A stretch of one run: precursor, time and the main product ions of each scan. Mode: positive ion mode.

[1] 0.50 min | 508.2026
166.0860 100
120.0805 95
167.0892 12
121.0839 8
149.0595 8
131.0482 4
103.0542 3

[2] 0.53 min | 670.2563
166.0857 100
120.0803 48
145.0488 21
163.0595 13
167.0894 10
127.0383 10
149.0598 4
121.0848 3
85.0272 3

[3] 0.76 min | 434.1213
241.0605 100
213.0648 33
191.0371 24
263.0623 11
214.0735 9
242.0616 9
182.0345 8
97.0312 6
431.2013 6
173.0306 5

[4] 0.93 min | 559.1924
188.0705 100
205.0963 28
189.0737 13
146.0590 11
159.0928 3
144.0801 3
206.0998 3

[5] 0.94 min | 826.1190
622.0290 100
188.0703 25
623.0317 16
205.0969 11
189.0731 3
624.0363 2

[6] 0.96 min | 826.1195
622.0294 100
188.0704 24
623.0314 14
205.0966 14
189.0732 4
624.0351 2
206.0992 2

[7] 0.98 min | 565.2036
188.0705 100
205.0973 25
189.0732 16
146.0588 12
206.0991 2

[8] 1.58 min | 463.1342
445.1259 100
271.0680 47
399.1191 41
253.0602 26
446.1266 24
400.1257 17
163.0382 10
427.1153 6
447.1351 6
225.0652 6

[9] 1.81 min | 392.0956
218.0434 100
190.0487 63
346.0920 39
200.0335 22
392.0983 21
374.0881 20
172.0363 12
219.0479 8
191.0503 8
375.0881 5

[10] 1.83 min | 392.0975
218.0444 100
190.0500 61
200.0334 40
346.0879 37
374.0899 23
219.0475 18
172.0376 14
392.1031 11
191.0531 8
219.0126 5
201.0371 5

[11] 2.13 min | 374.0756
163.0386 100
145.0271 17
135.0424 17
164.0421 9
273.0261 7
255.0182 6
237.0051 4
117.0311 4
215.0525 4
179.0292 4
213.0098 3
124.9913 3
231.0161 3
152.9830 3
359.0724 3
218.9932 3
169.0143 2
170.9955 2

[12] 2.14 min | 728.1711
377.0838 100
163.0382 39
378.0887 12
355.1012 7
374.0758 4
164.0418 4
359.0748 3
585.1138 2

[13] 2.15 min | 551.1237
163.0378 100
411.0604 19
164.0430 11
429.0691 11
145.0290 8
393.0491 8
412.0633 5
255.0146 4
273.0288 4
135.0437 4
375.0389 4
213.0086 4
369.0507 3
374.0746 3
430.0758 3
218.9915 3
405.0682 3
365.0593 3

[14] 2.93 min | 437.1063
279.0904 100
335.0474 99
371.0690 89
353.0588 60
317.0377 42
204.0434 41
156.0124 32
186.0319 31
124.0875 27
336.0501 17
298.0677 15
280.0921 14
108.0450 13
213.1115 11
281.0878 10
337.0459 10
318.0400 9
372.0740 9

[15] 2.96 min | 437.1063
279.0904 100
335.0476 86
353.0587 60
371.0688 58
156.0117 42
317.0393 38
124.0860 37
204.0437 34
186.0339 21
108.0438 19
298.0651 17
280.0888 12
336.0498 12
373.0680 11
213.1101 10
372.0693 9
354.0584 8
180.0444 7

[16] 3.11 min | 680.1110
326.0515 100
680.1111 98
438.0699 13
327.0548 13
456.0760 9
622.0397 8
340.0680 6
518.0806 6
394.0739 6
163.0401 6
328.0533 5
384.0692 4
279.0860 4
280.0942 3
500.0710 3

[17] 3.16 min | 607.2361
607.2340 100
381.1201 14
269.1023 9
561.2289 9
353.1236 8
589.2268 8
565.2190 7
307.1179 6
356.1277 6
398.1400 5
478.1945 5
270.0820 4
590.2095 4
433.1893 4

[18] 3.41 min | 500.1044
326.0509 100
500.1041 76
454.0986 75
455.1020 21
327.0529 17
328.0479 10
456.0959 8
482.0927 7
298.0186 2

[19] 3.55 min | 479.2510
120.0808 100
191.1167 84
261.1434 43
219.1125 38
148.0599 28
86.0972 17
233.1644 17
192.1191 10
220.1138 8
121.0838 8
262.1483 8
332.1955 5
130.0546 3
243.1328 3
215.1406 3

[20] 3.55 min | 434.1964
130.0969 100
305.1070 44
241.1448 18
112.0869 14
131.0991 12
70.0663 7
124.0856 7
203.1180 6
306.1062 6
110.0674 5
204.0400 5
434.1942 4
156.1138 4
242.1491 4

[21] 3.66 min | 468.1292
294.0757 100
266.0796 91
468.1300 46
276.0650 45
248.0725 37
267.0826 28
295.0754 22
249.0730 13
277.0710 10
440.1357 10
250.0850 7
293.0688 5
121.0852 5
120.0819 4

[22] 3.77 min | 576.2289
576.2282 100
367.1373 14
530.2268 11
558.2103 10
559.2073 10
339.1440 9
321.1318 7
385.1486 6
534.2020 6
244.1307 6
279.1130 6
323.1453 6
402.1772 5

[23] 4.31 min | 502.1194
116.0523 100
88.0216 25
502.1201 23
328.0698 8
456.1098 8
210.9853 7
59.9920 6
117.0550 5
148.0252 3
457.1169 3
118.0468 3
163.0376 3
329.0694 3
326.0516 2
147.0429 2

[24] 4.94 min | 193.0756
123.0795 100
96.0694 64
135.0457 62
95.0612 59
183.0842 23
107.0496 19

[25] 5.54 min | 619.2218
540.0063 100
477.9895 42
558.0184 35
475.9937 21
455.9876 20
393.9711 15
415.9713 13
413.9763 11
331.9543 8
541.0094 7
289.9429 7
353.9580 6
351.9606 6
395.9670 5
457.9823 5
291.9387 4
290.9245 4
478.9844 3

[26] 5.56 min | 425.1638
270.1125 100
224.1065 84
254.1171 64
196.1109 64
124.0863 63
195.1040 60
204.0434 52
255.0875 41
425.1640 40
186.0329 37
239.1281 32
271.1153 22
240.1350 22
225.1086 21
242.1161 20
238.1236 19
181.0877 12
256.0904 8

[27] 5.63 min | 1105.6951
328.1855 100
833.5508 18
329.1895 16
231.1362 12
506.3317 8
490.3066 7
393.2461 7
720.4694 7
441.2716 7
524.3409 7
310.2124 5
721.4701 5
852.5676 5

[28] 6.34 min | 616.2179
291.0997 100
161.0603 39
323.1263 33
137.0595 33
540.0037 29
292.1086 23
263.1057 18
121.0280 16
477.9909 15
475.9892 15
393.9666 14
455.9931 13
557.9993 11
331.9496 11
199.0719 10
413.9772 9
324.1316 9

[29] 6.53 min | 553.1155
553.1121 100
553.0493 5

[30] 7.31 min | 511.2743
233.1897 100
511.2733 44
184.0730 22
104.1062 21
234.1918 21
508.3773 21
279.0898 19
156.0110 10
509.3751 8
124.0898 6
186.0344 6
124.9995 6
204.0445 5

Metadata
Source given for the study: food metagenome
MS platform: maXis
Extract: ethanol
Method: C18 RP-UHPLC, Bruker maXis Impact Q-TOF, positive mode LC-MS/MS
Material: food and beverage
Data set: Global Foodomics dataset 3500
Tags: food
Accession: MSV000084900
